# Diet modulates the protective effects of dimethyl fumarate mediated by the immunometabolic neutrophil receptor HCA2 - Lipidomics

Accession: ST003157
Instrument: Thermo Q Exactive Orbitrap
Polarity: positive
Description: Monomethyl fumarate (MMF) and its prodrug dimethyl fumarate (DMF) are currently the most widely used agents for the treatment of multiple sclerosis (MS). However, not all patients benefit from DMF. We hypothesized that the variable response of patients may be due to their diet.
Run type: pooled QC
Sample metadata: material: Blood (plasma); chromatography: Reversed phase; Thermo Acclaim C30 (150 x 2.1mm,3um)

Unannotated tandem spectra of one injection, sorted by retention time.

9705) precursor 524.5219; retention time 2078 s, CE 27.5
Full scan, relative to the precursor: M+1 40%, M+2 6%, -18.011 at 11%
91.949 (3), 464.466 (100)

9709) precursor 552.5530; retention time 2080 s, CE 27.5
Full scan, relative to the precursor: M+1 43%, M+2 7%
91.951 (4), 492.497 (100)

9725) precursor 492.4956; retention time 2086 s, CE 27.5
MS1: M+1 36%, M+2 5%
71.070 (4), 91.953 (9), 110.844 (5), 155.022 (4), 167.861 (4), 265.158 (4), 391.823 (5), 492.498 (100)

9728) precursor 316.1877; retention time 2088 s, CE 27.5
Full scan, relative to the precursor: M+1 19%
91.949 (6), 94.922 (2), 130.004 (3), 173.041 (2), 191.194 (3), 256.263 (4), 260.126 (6), 316.189 (100)

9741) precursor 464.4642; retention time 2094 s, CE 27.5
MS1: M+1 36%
69.899 (3), 91.948 (4), 91.953 (7), 132.127 (3), 192.980 (3), 209.800 (3), 235.250 (3), 282.840 (4), 324.770 (3), 350.742 (3), 370.885 (3), 464.466 (100)

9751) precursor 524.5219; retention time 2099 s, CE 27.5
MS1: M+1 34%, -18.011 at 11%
91.951 (5), 405.835 (3), 464.466 (100)

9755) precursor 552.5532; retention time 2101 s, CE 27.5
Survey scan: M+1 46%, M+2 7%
91.951 (4), 492.497 (100)

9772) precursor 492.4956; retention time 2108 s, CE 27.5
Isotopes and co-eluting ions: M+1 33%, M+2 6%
91.950 (8), 224.169 (5), 348.023 (5), 448.008 (5), 492.497 (100)

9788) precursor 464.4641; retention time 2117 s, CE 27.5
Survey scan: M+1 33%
63.911 (3), 78.901 (3), 85.881 (3), 91.951 (9), 94.085 (3), 140.823 (4), 176.076 (5), 464.466 (100)

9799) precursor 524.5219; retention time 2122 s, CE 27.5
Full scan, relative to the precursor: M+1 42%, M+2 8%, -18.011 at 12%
464.466 (100)

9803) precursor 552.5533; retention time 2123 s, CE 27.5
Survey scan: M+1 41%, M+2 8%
91.953 (4), 492.498 (100)

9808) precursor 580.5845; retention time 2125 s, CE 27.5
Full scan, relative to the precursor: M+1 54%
91.949 (5), 520.529 (100)
